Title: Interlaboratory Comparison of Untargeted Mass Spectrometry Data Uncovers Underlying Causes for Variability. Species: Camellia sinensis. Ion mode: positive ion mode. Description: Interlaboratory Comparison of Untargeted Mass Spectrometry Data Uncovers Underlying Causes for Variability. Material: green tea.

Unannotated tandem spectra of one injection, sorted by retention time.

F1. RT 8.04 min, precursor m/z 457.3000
55.0543 4
71.0499 4
83.0865 33
101.0597 11
111.0447 39
112.0473 5
129.0560 95
130.0581 3
139.0388 27
141.0919 16
147.0638 15
175.1106 5
193.1207 12
211.1331 100
212.1357 16
229.1431 85
230.1496 13
247.1530 4
311.2231 10
320.2491 4
321.1793 7
329.2296 15
330.2390 5
337.1116 4
337.2751 4
339.1738 12
339.1891 9
340.1817 7
357.1917 9
418.1626 4
421.2476 6
422.2601 5
439.2663 27
440.2702 3
441.2753 5
457.3055 7

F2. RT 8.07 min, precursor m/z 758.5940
184.0741 100
185.0779 7

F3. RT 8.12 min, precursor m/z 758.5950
184.0739 100
185.0767 8

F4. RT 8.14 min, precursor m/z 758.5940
184.0738 100
185.0772 8

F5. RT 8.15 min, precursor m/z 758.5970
184.0737 100
185.0773 8

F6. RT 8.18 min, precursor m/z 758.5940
184.0738 100
185.0776 6

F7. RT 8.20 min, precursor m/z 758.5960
184.0739 100
185.0762 8

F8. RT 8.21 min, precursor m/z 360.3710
81.0733 12
83.0853 10
89.0629 13
91.0557 40
98.0964 8
111.1176 10
119.0863 13
155.1743 12
241.1194 12
245.2094 8
252.1195 8
268.2988 100
269.3001 11
281.2677 14
319.2242 93
320.1550 9
320.2241 15
321.2392 13
325.3645 9
341.3009 32
341.3163 11

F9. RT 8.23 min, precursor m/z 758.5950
184.0740 100
185.0770 7

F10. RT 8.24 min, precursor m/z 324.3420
324.3261 100
324.3799 1

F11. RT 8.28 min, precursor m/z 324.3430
284.2923 100
285.0989 96

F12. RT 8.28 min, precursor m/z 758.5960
184.0740 100
185.0768 8

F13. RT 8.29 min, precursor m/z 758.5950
184.0736 100
185.0767 7

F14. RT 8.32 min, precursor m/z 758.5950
184.0738 100
185.0766 7

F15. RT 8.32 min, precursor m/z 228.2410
86.0969 46
88.0747 41
91.0628 45
101.9626 100
102.0952 74
103.0320 48
109.0986 38
116.1104 79
121.1328 39
135.1220 56
136.8276 38
140.9825 45
151.0392 86
151.0769 89
153.0257 44
174.1230 53
184.0946 72
184.1108 81
189.1175 48
193.1507 53
202.0520 36
203.0777 38
209.1577 40

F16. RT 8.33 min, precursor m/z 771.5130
184.0742 84
195.0029 100
355.2238 26

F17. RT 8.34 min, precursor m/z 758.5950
184.0741 100
185.0770 8

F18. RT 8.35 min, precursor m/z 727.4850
689.3403 100

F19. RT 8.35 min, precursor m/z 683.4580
665.2628 100

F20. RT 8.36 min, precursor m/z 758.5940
184.0741 100
185.0773 7

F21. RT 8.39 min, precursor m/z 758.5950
184.0739 100
185.0767 7

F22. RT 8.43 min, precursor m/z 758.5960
184.0740 100
185.0758 7
719.3365 4

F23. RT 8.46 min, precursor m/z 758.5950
184.0738 100
185.0781 8
719.3364 4

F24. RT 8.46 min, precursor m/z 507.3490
89.0579 10
133.0885 7
176.9815 6
176.9930 13
177.0036 4
195.0036 41
239.2209 4
271.1433 7
313.2724 24
353.2660 4
367.3253 9
371.1569 24
371.1763 11
372.1718 5
383.1187 14
384.1325 4
385.1165 25
386.1127 11
387.1211 7
415.2137 5
415.2296 6
424.1444 58
425.1467 37
426.1385 100
427.1375 10
427.1594 12
428.1283 4
428.1493 5
433.2346 6
444.1508 9
468.3574 4
469.3194 5
489.2565 9
491.4262 7

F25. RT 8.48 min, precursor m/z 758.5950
184.0738 100
185.0765 8
719.3333 6
720.3366 2

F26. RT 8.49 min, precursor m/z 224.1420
79.0536 9
93.0704 32
94.0748 2
99.9698 3
100.1110 6
101.9517 3
119.0501 5
120.0526 3
121.0643 19
122.0689 3
165.0555 100
166.0578 10

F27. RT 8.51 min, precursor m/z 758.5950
184.0738 100
185.0775 8
371.1620 3
719.3365 8
720.3431 2

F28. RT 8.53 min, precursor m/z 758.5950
184.0742 100
185.0767 8
371.1624 4
719.3336 8
720.3387 3

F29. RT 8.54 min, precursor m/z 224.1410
58.0646 4
60.0818 3
77.0376 3
79.0544 8
91.0552 4
93.0699 34
94.0743 2
99.9720 3
100.1126 4
101.9512 4
119.0503 3
121.0647 25
122.0671 3
138.9704 4
147.0817 4
165.0549 100
166.0582 5
179.1304 2
182.9657 2

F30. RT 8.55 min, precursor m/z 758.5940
184.0741 100
185.0759 6
371.1617 5
719.3305 6
